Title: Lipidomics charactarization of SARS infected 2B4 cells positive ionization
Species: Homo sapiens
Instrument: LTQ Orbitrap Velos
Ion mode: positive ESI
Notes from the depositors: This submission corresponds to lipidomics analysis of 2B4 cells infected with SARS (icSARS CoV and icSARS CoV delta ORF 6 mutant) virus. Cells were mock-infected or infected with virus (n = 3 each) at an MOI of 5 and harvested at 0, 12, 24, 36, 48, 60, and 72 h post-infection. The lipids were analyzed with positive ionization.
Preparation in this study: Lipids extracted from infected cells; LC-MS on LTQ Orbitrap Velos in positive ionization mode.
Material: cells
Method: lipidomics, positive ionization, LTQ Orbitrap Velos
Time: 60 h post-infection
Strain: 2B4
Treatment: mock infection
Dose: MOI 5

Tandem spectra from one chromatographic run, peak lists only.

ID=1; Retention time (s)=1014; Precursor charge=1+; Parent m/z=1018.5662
Ion m/z	RelativeIntensity [%]
390.467	7
493.317	42
549.391	57
607.269	10
609.402	8
758.716	9
767.230	12
777.509	71
793.570	11
833.449	100
846.594	10
851.440	9
882.605	10
895.684	15
933.388	12
951.085	9
982.568	18
983.650	11
988.640	10
990.427	9
1000.389	90
1001.628	66
//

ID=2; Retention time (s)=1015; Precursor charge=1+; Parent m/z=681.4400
Ion m/z	RelativeIntensity [%]
296.140	34
297.172	37
298.155	24
341.199	23
385.222	24
429.313	22
441.298	26
442.313	49
472.358	20
473.341	34
486.334	21
517.337	31
529.372	32
530.392	100
533.325	20
546.329	22
547.353	21
574.451	24
590.421	47
618.403	26
663.344	30
664.440	36
//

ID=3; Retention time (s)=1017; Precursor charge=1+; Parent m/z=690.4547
Ion m/z	RelativeIntensity [%]
183.978	30
305.297	11
437.178	10
447.289	20
491.416	7
505.367	11
549.533	20
587.409	45
599.386	9
617.409	25
630.493	11
631.347	8
634.368	17
644.374	10
654.507	18
655.381	49
660.498	16
662.413	9
672.328	100
673.374	75
681.320	9
682.142	9
//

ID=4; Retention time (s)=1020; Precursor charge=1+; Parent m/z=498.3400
Ion m/z	RelativeIntensity [%]
184.027	82
185.013	37
185.999	23
427.289	2
428.310	4
441.214	15
442.212	10
455.313	6
478.366	4
479.346	28
480.343	100
481.305	4
//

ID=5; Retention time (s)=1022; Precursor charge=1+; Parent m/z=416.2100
Ion m/z	RelativeIntensity [%]
91.041	4
119.051	100
120.038	60
126.974	9
127.969	3
132.992	6
134.008	3
151.023	2
234.097	3
247.026	3
277.098	5
278.068	7
279.071	3
280.138	3
295.086	17
296.085	26
398.248	13
399.242	6
//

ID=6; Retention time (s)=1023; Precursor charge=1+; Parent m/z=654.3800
Ion m/z	RelativeIntensity [%]
150.956	24
152.983	36
165.048	13
209.053	20
233.103	18
247.155	14
283.048	21
284.053	13
285.055	48
291.202	65
292.191	20
329.073	19
335.219	42
336.223	17
509.224	17
510.236	44
511.215	100
518.309	25
597.357	28
598.376	22
636.373	52
637.365	100
//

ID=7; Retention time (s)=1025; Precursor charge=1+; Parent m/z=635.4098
Ion m/z	RelativeIntensity [%]
239.111	21
252.149	22
296.183	48
310.197	21
312.162	13
340.213	43
383.278	20
396.252	30
427.309	31
440.322	18
441.315	35
471.326	66
484.361	100
487.284	14
501.313	20
528.381	19
529.361	13
544.388	32
559.407	27
572.369	28
617.427	42
618.407	54
//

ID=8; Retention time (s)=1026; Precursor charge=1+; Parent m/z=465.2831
Ion m/z	RelativeIntensity [%]
167.078	3
193.069	4
195.017	2
237.088	6
255.086	3
353.192	14
363.119	4
391.264	14
409.181	6
419.267	5
437.243	100
437.910	3
447.268	19
//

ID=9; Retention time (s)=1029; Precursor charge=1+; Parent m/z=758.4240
Ion m/z	RelativeIntensity [%]
184.007	16
289.155	3
339.942	14
493.236	78
529.382	4
573.411	10
617.623	2
723.508	2
741.267	100
742.040	3
//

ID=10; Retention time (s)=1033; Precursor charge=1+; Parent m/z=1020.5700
Ion m/z	RelativeIntensity [%]
209.176	3
265.189	6
266.157	4
493.260	23
494.239	28
495.188	12
549.443	15
550.376	25
551.380	20
777.481	10
778.395	49
779.415	100
795.516	4
833.606	4
834.530	28
835.545	74
836.385	4
935.496	5
967.547	4
985.583	5
1002.606	15
1003.609	42
//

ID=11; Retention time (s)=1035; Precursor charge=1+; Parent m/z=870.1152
Ion m/z	RelativeIntensity [%]
339.938	16
496.056	100
514.028	9
853.106	17
//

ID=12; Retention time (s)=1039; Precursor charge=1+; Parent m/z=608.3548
Ion m/z	RelativeIntensity [%]
150.930	20
165.016	9
194.986	6
209.033	9
235.059	3
238.994	6
247.130	3
253.042	6
283.026	27
291.184	28
297.077	3
327.034	7
335.215	12
371.060	2
379.237	2
465.148	100
552.315	8
590.534	5
591.339	43
608.355	2
//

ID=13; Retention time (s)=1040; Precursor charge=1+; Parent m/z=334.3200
Ion m/z	RelativeIntensity [%]
74.096	3
86.104	2
118.078	3
122.062	45
123.068	14
284.322	7
285.308	100
286.287	4
289.278	3
297.288	4
315.329	57
316.311	3
//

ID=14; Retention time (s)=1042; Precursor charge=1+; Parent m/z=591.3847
Ion m/z	RelativeIntensity [%]
208.071	8
239.105	15
252.124	8
283.123	7
292.132	6
296.147	44
334.090	13
339.221	7
380.248	8
383.262	16
396.261	6
410.295	8
427.270	44
440.295	84
443.245	30
484.367	9
485.350	24
500.339	13
515.309	41
528.342	14
573.369	10
574.396	100
//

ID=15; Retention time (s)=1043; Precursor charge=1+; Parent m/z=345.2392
Ion m/z	RelativeIntensity [%]
233.138	7
239.066	3
241.223	2
245.113	100
261.067	2
263.244	2
271.179	2
284.285	2
285.250	3
289.143	23
299.153	4
301.153	2
303.232	2
309.263	4
313.173	28
315.162	15
317.181	5
326.293	8
327.199	57
328.185	4
//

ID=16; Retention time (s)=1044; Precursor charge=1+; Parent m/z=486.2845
Ion m/z	RelativeIntensity [%]
121.064	2
133.086	3
146.981	4
165.090	3
233.151	4
270.278	3
281.153	4
297.148	4
315.179	3
323.199	5
333.239	100
334.242	26
338.223	44
354.217	2
397.247	6
398.252	2
415.316	57
416.320	25
449.358	3
467.324	3
//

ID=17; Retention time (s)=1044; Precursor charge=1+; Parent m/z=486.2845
Ion m/z	RelativeIntensity [%]
297.110	2
298.119	4
315.150	5
333.219	11
334.219	3
337.191	26
338.204	100
353.196	6
354.214	11
360.196	3
397.195	2
415.318	42
416.296	17
441.321	11
467.352	2
468.312	5
469.295	5
//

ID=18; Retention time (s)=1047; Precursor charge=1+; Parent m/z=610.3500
Ion m/z	RelativeIntensity [%]
150.963	8
152.954	22
165.044	11
196.995	4
209.072	10
241.021	5
247.172	4
253.082	7
283.047	8
284.080	5
285.071	29
291.201	28
292.222	7
329.087	6
335.239	12
336.218	3
355.051	4
465.190	10
466.211	26
467.195	100
592.375	17
593.342	45
//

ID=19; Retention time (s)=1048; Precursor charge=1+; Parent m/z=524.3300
Ion m/z	RelativeIntensity [%]
184.031	100
185.007	13
185.993	3
505.347	46
506.355	15
//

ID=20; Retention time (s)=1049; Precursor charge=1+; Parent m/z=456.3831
Ion m/z	RelativeIntensity [%]
187.037	16
227.079	94
251.086	14
270.231	7
271.197	13
288.257	20
289.197	6
313.124	83
315.197	52
316.151	57
333.222	17
350.259	8
353.242	35
377.240	100
382.204	13
383.211	11
385.300	58
386.303	42
400.265	6
421.269	11
438.362	25
439.300	70
//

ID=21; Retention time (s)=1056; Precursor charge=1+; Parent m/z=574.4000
Ion m/z	RelativeIntensity [%]
161.041	5
165.037	7
184.041	7
205.067	3
209.073	6
235.087	7
247.162	3
249.105	13
253.084	5
279.131	2
291.205	25
293.135	3
305.225	5
335.218	12
349.259	3
379.212	2
417.208	19
431.224	57
556.408	9
557.398	100
//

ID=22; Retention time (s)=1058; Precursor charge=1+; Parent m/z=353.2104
Ion m/z	RelativeIntensity [%]
163.064	2
175.060	4
191.081	3
213.057	4
215.072	2
227.111	7
241.051	11
269.138	14
279.162	3
283.127	8
291.304	3
297.151	100
307.176	3
309.191	3
311.171	3
315.229	8
316.205	2
317.241	5
325.197	8
334.330	4
335.254	49
336.285	17
//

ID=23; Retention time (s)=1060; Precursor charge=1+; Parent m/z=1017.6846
Ion m/z	RelativeIntensity [%]
478.347	17
496.370	98
504.380	10
510.377	7
522.376	100
536.374	6
625.475	39
679.438	7
958.639	3
//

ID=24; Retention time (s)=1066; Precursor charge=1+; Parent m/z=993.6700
Ion m/z	RelativeIntensity [%]
478.339	10
479.327	15
480.335	10
496.350	63
497.337	100
498.331	68
510.360	4
511.354	6
512.354	5
599.451	13
600.448	30
601.440	29
975.654	3
//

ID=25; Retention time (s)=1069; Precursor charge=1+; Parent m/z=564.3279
Ion m/z	RelativeIntensity [%]
150.952	14
165.033	3
209.058	9
239.023	2
283.061	10
291.197	6
297.075	2
327.066	4
335.213	5
421.139	100
547.241	24
//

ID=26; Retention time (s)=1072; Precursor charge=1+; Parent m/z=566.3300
Ion m/z	RelativeIntensity [%]
152.961	12
165.055	3
209.067	8
241.035	2
285.065	10
291.201	5
297.113	2
329.097	4
335.237	5
422.179	7
423.167	100
548.465	2
549.318	27
//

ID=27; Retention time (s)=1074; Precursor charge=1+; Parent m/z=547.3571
Ion m/z	RelativeIntensity [%]
252.126	7
264.153	5
290.172	9
339.180	13
352.207	10
353.248	6
366.259	11
371.253	7
378.243	28
383.248	29
396.293	43
399.228	15
413.251	15
424.302	20
427.251	11
440.371	8
441.335	78
456.337	9
471.311	100
484.329	37
529.327	9
530.346	52
//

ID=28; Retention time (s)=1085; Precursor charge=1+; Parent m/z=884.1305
Ion m/z	RelativeIntensity [%]
339.958	14
510.064	100
510.670	5
528.069	9
867.051	10
//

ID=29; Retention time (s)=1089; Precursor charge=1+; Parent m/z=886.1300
Ion m/z	RelativeIntensity [%]
339.949	15
341.001	4
341.966	11
510.088	76
511.103	28
512.101	100
528.092	7
529.118	3
530.083	7
625.589	2
867.536	2
868.974	24
//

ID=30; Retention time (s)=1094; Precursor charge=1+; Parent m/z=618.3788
Ion m/z	RelativeIntensity [%]
235.072	6
289.140	7
305.284	4
335.232	6
349.278	4
419.301	5
433.133	8
461.229	8
475.328	8
477.341	4
498.340	5
531.274	41
545.399	4
573.416	7
574.519	6
575.391	6
582.319	8
583.391	7
600.345	27
601.406	100
602.068	6
609.585	6
//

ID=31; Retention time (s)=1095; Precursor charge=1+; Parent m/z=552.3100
Ion m/z	RelativeIntensity [%]
164.009	5
184.028	37
185.009	17
186.032	11
411.256	7
429.316	4
496.236	3
509.275	100
534.248	9
535.218	2
//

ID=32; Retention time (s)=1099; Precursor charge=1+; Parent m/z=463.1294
Ion m/z	RelativeIntensity [%]
196.962	20
308.308	5
347.267	4
360.247	4
361.304	4
381.189	6
389.168	100
390.179	5
393.269	4
406.274	4
407.215	26
416.508	5
417.295	13
419.281	5
420.273	10
425.217	8
427.360	16
431.276	13
435.305	12
444.303	13
445.285	39
446.228	9
//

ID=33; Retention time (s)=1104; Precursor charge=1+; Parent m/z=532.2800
Ion m/z	RelativeIntensity [%]
119.058	22
133.020	18
235.116	31
236.095	16
243.082	16
244.076	6
261.094	7
279.100	10
307.099	33
308.091	14
389.294	8
390.310	26
391.290	100
397.195	23
398.193	15
411.182	37
412.186	29
475.291	8
476.276	7
513.360	6
514.368	21
515.349	10
//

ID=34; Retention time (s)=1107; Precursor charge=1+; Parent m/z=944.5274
Ion m/z	RelativeIntensity [%]
291.163	7
419.162	11
493.212	8
549.405	83
585.446	8
703.381	59
725.613	6
756.649	7
759.594	12
793.503	38
808.475	7
818.604	6
833.407	52
836.155	8
868.588	6
884.710	10
900.706	12
908.323	10
909.565	14
914.389	7
926.532	100
927.471	61
//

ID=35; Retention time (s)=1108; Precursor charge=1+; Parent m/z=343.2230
Ion m/z	RelativeIntensity [%]
223.112	5
233.127	7
240.255	7
259.126	5
261.152	4
269.129	7
273.180	5
283.189	7
285.278	5
286.244	5
287.127	44
297.156	12
299.249	5
301.246	7
307.199	25
311.124	8
313.097	4
315.214	93
324.248	8
325.210	100
326.248	7
326.989	12
//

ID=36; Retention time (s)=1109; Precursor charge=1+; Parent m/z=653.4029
Ion m/z	RelativeIntensity [%]
184.034	18
259.201	18
335.150	69
341.351	8
377.237	32
391.161	90
468.495	7
493.365	30
529.424	10
530.522	13
541.264	18
593.513	6
597.336	95
598.383	11
617.447	8
618.301	14
623.495	12
635.357	100
636.382	42
637.217	10
638.881	9
653.402	35
//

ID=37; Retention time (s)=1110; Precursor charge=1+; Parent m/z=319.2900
Ion m/z	RelativeIntensity [%]
89.053	15
95.085	2
107.079	3
109.077	3
123.130	3
132.996	19
149.064	2
151.035	100
221.130	5
235.166	2
249.114	11
257.200	22
263.148	4
273.177	3
301.241	35
//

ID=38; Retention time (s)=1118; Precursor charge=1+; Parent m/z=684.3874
Ion m/z	RelativeIntensity [%]
104.107	3
119.085	3
133.086	4
149.045	3
158.080	2
184.073	100
221.083	3
225.043	4
304.223	2
341.015	7
355.070	5
359.028	10
388.659	2
429.088	4
595.934	5
//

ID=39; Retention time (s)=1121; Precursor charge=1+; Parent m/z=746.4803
Ion m/z	RelativeIntensity [%]
184.023	34
291.244	2
335.289	3
543.300	2
561.297	8
599.350	52
605.573	49
617.330	100
655.402	54
673.348	35
685.610	3
703.536	3
711.464	56
728.347	11
729.431	18
730.098	3
730.944	3
//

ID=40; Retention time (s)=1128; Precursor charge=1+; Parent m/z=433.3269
Ion m/z	RelativeIntensity [%]
333.208	100
333.848	4
345.200	4
363.223	70
401.175	3
403.287	16
415.311	25
416.235	2
//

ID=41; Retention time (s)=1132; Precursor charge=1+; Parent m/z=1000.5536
Ion m/z	RelativeIntensity [%]
265.080	6
327.131	4
340.029	2
457.234	6
475.258	18
549.303	100
569.359	10
741.369	52
759.411	57
793.430	13
833.541	46
965.384	30
982.559	5
983.508	2
//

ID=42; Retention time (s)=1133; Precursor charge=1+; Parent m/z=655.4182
Ion m/z	RelativeIntensity [%]
184.146	6
259.135	17
298.280	7
519.288	2
543.255	3
581.357	11
599.319	28
625.444	2
637.432	100
638.174	12
//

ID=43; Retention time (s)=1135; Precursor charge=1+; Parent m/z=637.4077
Ion m/z	RelativeIntensity [%]
188.031	3
203.057	10
259.118	100
260.102	7
581.337	15
582.345	2
//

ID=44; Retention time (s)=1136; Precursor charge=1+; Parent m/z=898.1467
Ion m/z	RelativeIntensity [%]
339.977	13
496.113	2
524.104	100
524.741	4
542.084	11
837.606	2
881.065	12
//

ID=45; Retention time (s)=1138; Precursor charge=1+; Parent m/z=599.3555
Ion m/z	RelativeIntensity [%]
184.015	3
259.117	21
313.242	11
339.207	4
377.158	2
470.298	3
480.370	2
487.216	4
525.356	2
526.420	3
536.510	3
543.287	10
553.285	3
563.404	6
569.304	3
581.360	66
582.229	100
590.614	6
//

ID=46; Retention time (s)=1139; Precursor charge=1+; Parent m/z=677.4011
Ion m/z	RelativeIntensity [%]
183.995	10
377.204	6
399.185	4
617.417	87
621.397	4
647.527	4
659.302	14
660.437	100
//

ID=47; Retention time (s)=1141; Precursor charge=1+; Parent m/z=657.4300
Ion m/z	RelativeIntensity [%]
259.208	3
260.114	4
298.296	2
299.263	5
341.266	11
516.567	2
540.427	2
583.434	6
597.222	4
597.939	3
599.286	7
600.383	2
601.365	11
602.594	2
611.515	5
613.518	4
621.276	6
622.414	5
627.360	12
639.372	100
640.394	24
641.361	4
//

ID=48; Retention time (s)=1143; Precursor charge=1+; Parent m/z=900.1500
Ion m/z	RelativeIntensity [%]
340.021	11
341.140	3
342.005	8
496.116	3
524.101	66
525.128	24
526.103	100
542.110	8
543.218	4
544.083	8
883.013	28
//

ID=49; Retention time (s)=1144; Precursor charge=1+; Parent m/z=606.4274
Ion m/z	RelativeIntensity [%]
149.151	8
184.027	23
247.257	16
249.279	8
265.224	82
266.244	23
267.237	35
268.193	9
321.227	16
341.343	7
442.312	11
455.366	16
465.337	48
500.407	8
530.273	10
531.434	13
532.555	9
550.500	7
571.412	15
588.347	100
589.351	49
598.098	9
//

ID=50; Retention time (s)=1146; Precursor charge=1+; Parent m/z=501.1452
Ion m/z	RelativeIntensity [%]
109.101	3
127.112	8
133.065	3
233.150	7
279.193	2
288.288	2
303.228	10
304.283	4
315.229	3
340.006	5
349.270	58
385.306	6
431.188	3
431.348	100
459.223	3
465.270	2
//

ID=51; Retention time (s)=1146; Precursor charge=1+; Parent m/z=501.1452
Ion m/z	RelativeIntensity [%]
127.042	3
288.281	3
304.275	5
339.996	7
349.247	11
360.272	2
397.230	5
398.286	5
427.292	4
431.334	100
432.112	2
445.235	11
455.388	2
457.261	2
465.391	5
482.452	8
483.543	34
484.171	98
484.932	2
//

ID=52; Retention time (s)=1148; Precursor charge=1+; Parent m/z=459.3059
Ion m/z	RelativeIntensity [%]
219.099	3
233.123	3
264.080	8
290.089	30
292.169	4
298.293	3
308.223	6
311.169	26
325.191	36
336.227	4
339.215	27
353.212	9
366.253	36
367.239	8
383.268	100
386.202	2
396.238	70
396.909	2
403.203	34
413.276	6
441.291	13
442.308	38
//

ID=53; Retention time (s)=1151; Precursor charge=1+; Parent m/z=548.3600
Ion m/z	RelativeIntensity [%]
184.038	29
293.156	3
390.272	16
403.212	2
411.198	3
429.248	8
443.241	6
457.207	3
461.187	8
475.251	8
478.459	3
485.270	19
492.326	3
505.266	4
513.330	9
530.401	100
531.348	50
531.996	3
539.777	2
//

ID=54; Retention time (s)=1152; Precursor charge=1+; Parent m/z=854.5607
Ion m/z	RelativeIntensity [%]
133.064	27
133.086	3
177.091	100
184.073	11
221.117	3
247.205	6
291.231	6
//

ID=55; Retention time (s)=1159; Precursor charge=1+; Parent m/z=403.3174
Ion m/z	RelativeIntensity [%]
143.106	2
251.109	31
303.172	10
311.212	3
315.189	49
321.201	5
329.165	4
333.209	100
343.180	7
347.110	12
367.263	2
385.223	16
386.233	2
//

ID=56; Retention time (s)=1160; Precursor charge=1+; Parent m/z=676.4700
Ion m/z	RelativeIntensity [%]
119.085	31
120.088	8
130.024	2
133.065	4
184.073	100
259.831	2
268.126	4
323.186	2
343.735	2
366.271	2
558.964	2
//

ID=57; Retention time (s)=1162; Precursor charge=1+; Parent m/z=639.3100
Ion m/z	RelativeIntensity [%]
219.174	68
259.168	3
260.172	3
337.023	8
338.027	7
339.027	3
393.085	11
394.088	14
395.091	8
421.258	3
469.117	4
470.120	8
471.123	6
525.179	11
526.183	47
527.185	46
527.299	11
581.242	7
582.245	73
583.248	100
583.361	19
639.312	9
//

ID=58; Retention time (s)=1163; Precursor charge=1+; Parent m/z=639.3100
Ion m/z	RelativeIntensity [%]
526.265	4
527.331	3
581.708	28
582.374	100
583.248	35
//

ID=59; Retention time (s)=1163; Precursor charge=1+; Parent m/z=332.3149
Ion m/z	RelativeIntensity [%]
85.121	2
86.110	3
118.069	4
122.066	98
244.228	4
261.110	5
262.148	2
270.259	4
271.288	2
284.269	100
285.191	3
288.121	3
296.238	5
313.212	7
314.283	73
315.284	5
//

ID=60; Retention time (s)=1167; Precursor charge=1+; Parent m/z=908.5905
Ion m/z	RelativeIntensity [%]
272.245	21
526.194	12
590.265	16
648.583	16
681.504	16
723.739	18
761.436	11
771.650	12
788.644	24
790.362	13
810.812	11
818.603	12
830.631	16
834.332	21
838.822	30
849.447	12
864.579	23
878.517	17
880.822	12
890.642	100
891.595	47
900.186	14
//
